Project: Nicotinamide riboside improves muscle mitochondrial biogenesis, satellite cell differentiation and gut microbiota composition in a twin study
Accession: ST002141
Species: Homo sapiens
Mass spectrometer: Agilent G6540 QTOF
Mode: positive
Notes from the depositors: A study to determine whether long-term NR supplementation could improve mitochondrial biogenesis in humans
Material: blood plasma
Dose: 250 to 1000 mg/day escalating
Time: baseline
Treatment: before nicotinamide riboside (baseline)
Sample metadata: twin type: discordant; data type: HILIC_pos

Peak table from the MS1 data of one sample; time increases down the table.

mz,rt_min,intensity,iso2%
153.138,2.42,5.4e2,-
283.176,2.42,4.7e2,-
394.315,2.42,4.7e2,-
356.075,2.42,4.3e2,-
389.262,2.43,9.3e2,-
195.184,2.43,5.5e2,-
492.815,2.43,4.4e2,-
141.103,2.43,4.2e2,-
388.259,2.44,2.1e3,-
282.279,2.44,7.7e2,-
470.811,2.44,7.0e2,-
523.288,2.45,1.6e3,-
299.233,2.46,1.4e3,-
146.117,2.46,1.2e3,-
141.958,2.46,4.3e2,-
326.145,2.47,7.0e2,-
237.231,2.47,6.9e2,-
386.122,2.47,5.0e2,-
210.159,2.47,4.6e2,-
364.141,2.47,4.5e2,-
307.264,2.47,3.9e2,-
322.285,2.48,7.1e2,-
157.133,2.48,7.0e2,-
256.263,2.48,5.9e2,-
170.125,2.48,4.8e2,-
224.177,2.48,4.1e2,-
212.145,2.49,9.8e2,-
288.227,2.49,4.2e2,-
743.289,2.49,4.2e2,-
208.135,2.49,4.0e2,-
412.285,2.50,6.4e2,-
214.181,2.50,5.0e2,-
195.149,2.50,4.3e2,-
349.292,2.50,3.9e2,-
488.298,2.52,2.2e3,-
430.295,2.52,1.6e3,-
422.350,2.52,4.4e2,-
510.276,2.52,4.0e2,-
158.118,2.53,8.6e2,-
428.382,2.53,6.8e2,-
236.939,2.53,6.2e2,-
541.451,2.53,6.0e2,-
504.269,2.53,4.5e2,-
365.345,2.54,5.6e2,-
510.357,2.54,5.4e2,-
171.150,2.54,5.1e2,-
172.095,2.55,6.0e2,-
243.207,2.55,4.6e2,-
372.275,2.55,4.2e2,-
806.571,2.55,4.1e2,-
784.586,2.55,4.0e2,-
260.149,2.56,1.9e3,-
145.134,2.56,5.0e2,-
185.164,2.56,5.0e2,-
346.133,2.56,4.4e2,-
212.141,2.57,1.0e3,-
226.180,2.57,9.1e2,-
453.785,2.57,6.6e2,-
120.101,2.57,5.8e2,-
172.098,2.57,5.5e2,-
136.049,2.57,4.9e2,-
659.509,2.57,4.7e2,-
64.016,2.58,2.1e3,-
548.859,2.58,9.1e2,-
114.127,2.58,8.6e2,-
312.157,2.58,6.9e2,-
279.171,2.58,6.3e2,-
222.112,2.58,4.4e2,-
386.123,2.58,4.3e2,-
259.013,2.59,1.8e3,-
300.039,2.59,6.9e2,-
182.102,2.59,6.2e2,-
117.138,2.59,5.5e2,-
251.186,2.59,5.0e2,-
330.099,2.59,4.8e2,-
406.328,2.59,4.4e2,-
105.042,2.59,4.2e2,-
525.843,2.59,3.9e2,-
359.124,2.60,9.2e2,-
363.311,2.60,6.5e2,-
302.196,2.60,6.0e2,-
759.572,2.60,5.4e2,-
156.112,2.60,5.1e2,-
257.222,2.60,5.0e2,-
513.818,2.60,4.4e2,-
211.143,2.60,4.3e2,-
494.811,2.61,2.1e3,-
190.050,2.61,1.9e3,-
395.356,2.61,1.4e3,-
122.081,2.61,1.4e3,-
382.379,2.61,9.0e2,-
181.168,2.61,5.0e2,-
212.146,2.62,9.8e2,-
283.175,2.62,4.5e2,-
492.818,2.62,3.9e2,-
428.337,2.63,1.0e3,-
538.536,2.63,5.6e2,-
234.222,2.63,5.4e2,-
142.097,2.63,4.7e2,-
200.165,2.63,4.1e2,-
